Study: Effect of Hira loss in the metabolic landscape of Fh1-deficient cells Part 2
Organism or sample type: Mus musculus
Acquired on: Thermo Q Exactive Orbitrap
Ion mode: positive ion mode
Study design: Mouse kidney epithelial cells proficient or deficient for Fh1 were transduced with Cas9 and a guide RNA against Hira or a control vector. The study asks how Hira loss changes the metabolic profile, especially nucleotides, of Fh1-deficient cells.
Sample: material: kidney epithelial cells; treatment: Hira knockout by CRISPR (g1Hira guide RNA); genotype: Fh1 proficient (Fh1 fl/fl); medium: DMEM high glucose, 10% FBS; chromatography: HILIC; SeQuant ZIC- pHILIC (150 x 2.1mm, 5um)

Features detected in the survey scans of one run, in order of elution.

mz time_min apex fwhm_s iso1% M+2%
289.053 15.25 2.6e5 15 - -
95.060 15.25 1.8e5 297 - -
706.226 15.25 1.6e5 19 - -
212.182 15.25 1.6e5 25 - -
618.324 15.25 1.5e5 29 - -
710.219 15.25 1.4e5 9 - -
188.139 15.25 1.2e5 11 - -
212.106 15.27 5.9e5 106 - -
191.077 15.27 3.8e5 11 - -
84.081 15.27 3.4e5 14 - -
399.144 15.27 2.4e5 28 - -
212.178 15.27 2.1e5 16 - -
168.069 15.27 1.2e5 23 - -
169.095 15.29 1.0e6 14 - -
129.139 15.29 7.3e5 16 - -
129.102 15.29 5.6e5 13 - -
340.190 15.29 3.9e5 13 - -
391.284 15.29 2.7e5 368 - -
212.109 15.29 2.4e5 39 - -
203.223 15.29 2.2e5 10 - -
293.218 15.29 2.0e5 8 - -
357.253 15.29 2.0e5 13 - -
112.076 15.29 9.8e4 25 - -
98.984 15.31 8.2e5 6 - -
212.103 15.31 4.6e5 56 - -
188.176 15.31 4.4e5 51 - -
212.012 15.31 1.8e5 29 - -
158.165 15.31 1.2e5 37 - -
212.112 15.31 1.2e5 14 - -
112.112 15.33 2.8e5 15 - -
212.118 15.33 2.5e5 5 - -
387.030 15.33 2.3e5 16 - -
128.071 15.35 2.0e5 174 - -
212.127 15.35 1.9e5 5 - -
361.222 15.35 1.4e5 149 - -
251.175 15.37 1.2e5 288 - -
128.082 15.37 1.1e5 33 - -
315.158 15.41 8.0e5 98 - -
382.200 15.41 2.0e5 39 - -
98.984 15.43 8.9e5 10 - -
157.170 15.43 5.7e5 239 - -
114.091 15.46 1.2e6 21 - -
175.119 15.46 9.3e5 4 - -
831.279 15.48 1.4e5 22 - -
183.975 15.48 1.1e5 20 - -
252.163 15.52 3.0e5 13 36 -
190.050 15.56 1.1e5 287 - -
88.076 15.58 7.4e5 132 - -
830.944 15.58 1.4e5 6 - -
114.091 15.62 1.2e6 9 - -
706.225 15.62 1.5e5 11 - -
112.087 15.62 1.2e5 198 - -
116.071 15.65 3.4e5 19 - -
317.060 15.65 2.0e5 15 - -
710.078 15.65 2.0e5 25 - -
175.056 15.65 1.9e5 16 - -
705.937 15.65 1.6e5 14 - -
175.127 15.67 5.7e5 14 - -
368.196 15.67 3.2e5 15 - -
617.948 15.67 2.4e5 6 - -
597.294 15.67 1.7e5 16 - -
176.116 15.69 1.2e6 15 6 -
212.118 15.69 2.8e5 43 - -
212.125 15.69 1.6e5 23 - -
203.223 15.69 1.6e5 10 - -
275.258 15.69 1.3e5 156 - -
831.027 15.69 1.2e5 10 - -
114.091 15.71 1.3e6 6 - -
197.101 15.71 7.6e5 14 - -
130.097 15.71 5.0e5 15 - -
158.092 15.71 4.2e5 18 - -
295.078 15.71 2.3e5 15 - -
157.108 15.71 1.1e5 16 - -
98.984 15.73 9.4e5 5 - -
219.082 15.73 1.8e5 14 - -
127.098 15.73 1.5e5 11 - -
70.064 15.73 1.2e5 8 - -
830.861 15.73 1.1e5 11 - -
404.236 15.75 2.5e5 374 - -
831.113 15.75 2.1e5 15 - -
175.107 15.75 1.2e5 18 - -
175.097 15.77 1.4e5 16 - -
136.112 15.79 2.4e5 366 - -
305.159 15.79 1.5e5 283 - -
98.984 15.81 9.4e5 10 - -
252.180 15.81 9.6e4 141 - -
114.091 15.84 1.2e6 13 - -
154.086 15.86 9.7e4 150 - -
189.135 15.88 8.9e5 14 - -
618.198 15.98 1.3e5 44 - -
831.196 15.98 1.2e5 22 - -
212.112 16.00 2.2e5 8 - -
139.018 16.00 2.0e5 258 - -
212.075 16.00 1.8e5 5 - -
706.082 16.00 1.3e5 29 - -
212.104 16.03 3.9e5 76 - -
212.181 16.03 1.2e5 14 - -
621.319 16.03 1.1e5 10 - -
114.091 16.09 1.2e6 14 - -
98.984 16.09 8.6e5 22 - -
831.111 16.13 1.1e5 22 - -
212.066 16.15 1.4e5 27 - -
212.118 16.17 2.4e5 15 - -
709.017 16.17 1.2e5 6 - -
276.196 16.28 7.6e5 350 - -
618.198 16.28 1.3e5 11 - -
212.078 16.32 1.5e5 37 - -
183.102 16.32 1.2e5 336 - -
212.008 16.37 1.0e5 6 - -
217.950 16.39 1.1e5 113 - -
212.129 16.43 2.2e5 9 - -
235.154 16.43 2.0e5 375 - -
212.118 16.43 1.9e5 10 - -
212.066 16.43 1.7e5 8 - -
277.199 16.45 1.6e5 284 - -
275.103 16.45 1.3e5 174 - -
212.109 16.47 1.6e5 92 - -
618.073 16.51 2.1e5 12 - -
354.035 16.51 1.6e5 139 - -
114.091 16.54 1.2e6 28 - -
831.196 16.64 9.8e4 6 - -
241.154 16.66 5.5e5 381 - -
287.149 16.66 1.9e5 201 - -
343.211 16.66 1.5e5 63 - -
167.107 16.66 1.3e5 252 - -
114.091 16.71 1.2e6 45 - -
98.984 16.71 8.9e5 26 - -
831.113 16.71 1.0e5 18 - -
97.991 16.73 1.0e5 124 - -
347.170 16.77 3.3e5 326 - -
212.078 16.81 1.2e5 6 - -
212.118 16.83 2.0e5 82 - -
212.126 16.83 1.9e5 19 - -
831.028 16.88 1.2e5 28 - -
146.081 16.92 1.5e5 349 - -
709.933 16.92 1.2e5 15 - -
236.113 16.94 1.4e5 124 - -
212.066 16.96 1.1e5 15 - -
830.861 16.98 1.0e5 23 - -
212.010 17.00 1.3e5 26 - -
87.044 17.00 1.1e5 146 - -
234.133 17.03 1.4e5 91 - -
320.243 17.03 1.1e5 153 - -
129.102 17.03 9.6e4 93 - -
710.076 17.05 9.5e4 14 - -
98.984 17.07 9.0e5 28 - -
123.040 17.07 3.9e5 201 12 -
164.067 17.07 3.2e5 209 - -
155.107 17.07 1.2e5 126 - -
212.087 17.09 3.7e5 41 - -
326.988 17.11 9.9e4 126 - -
115.075 17.13 1.3e5 287 - -
618.073 17.13 1.2e5 14 - -
617.822 17.13 1.1e5 17 - -
831.112 17.15 1.2e5 17 - -
212.077 17.22 1.2e5 37 - -
831.198 17.24 1.2e5 18 - -
222.921 17.24 9.6e4 61 - -
212.177 17.26 1.0e5 13 - -
158.165 17.28 1.1e5 116 - -
98.984 17.30 8.8e5 8 - -
212.064 17.30 1.6e5 17 - -
103.131 17.32 1.8e5 385 - -
129.139 17.34 8.9e5 70 - -
137.079 17.34 9.7e4 221 - -
376.017 17.39 9.8e4 18 - -
830.944 17.41 1.6e5 9 - -
98.984 17.43 9.3e5 8 - -
247.227 17.43 1.1e5 83 - -
114.091 17.45 1.3e6 10 - -
111.117 17.45 8.0e5 294 - -
88.076 17.45 7.2e5 32 - -
212.106 17.45 4.2e5 86 - -
73.065 17.45 1.6e5 354 - -
187.097 17.45 1.0e5 143 - -
235.080 17.47 3.7e5 197 - -
357.253 17.47 9.9e4 82 - -
172.097 17.49 1.7e5 286 - -
284.889 17.49 1.2e5 65 - -
344.034 17.51 3.7e5 294 - -
212.180 17.51 1.2e5 17 - -
212.112 17.51 1.1e5 11 - -
223.954 17.51 1.1e5 100 - -
250.051 17.54 5.7e5 102 10 -
212.128 17.56 1.7e5 29 - -
212.011 17.58 1.2e5 37 - -
98.984 17.60 8.8e5 10 - -
143.040 17.60 2.1e5 78 - -
125.071 17.60 1.2e5 19 - -
223.096 17.60 1.1e5 154 - -
114.091 17.62 1.2e6 5 - -
176.989 17.62 1.3e5 134 - -
327.024 17.62 1.0e5 116 - -
618.072 17.62 1.0e5 9 - -
212.178 17.62 1.0e5 9 - -
140.971 17.64 1.6e5 37 - -
164.930 17.66 7.0e5 56 - -
306.871 17.66 1.1e5 19 - -
186.912 17.68 3.7e5 13 - -
236.073 17.68 2.4e5 149 - -
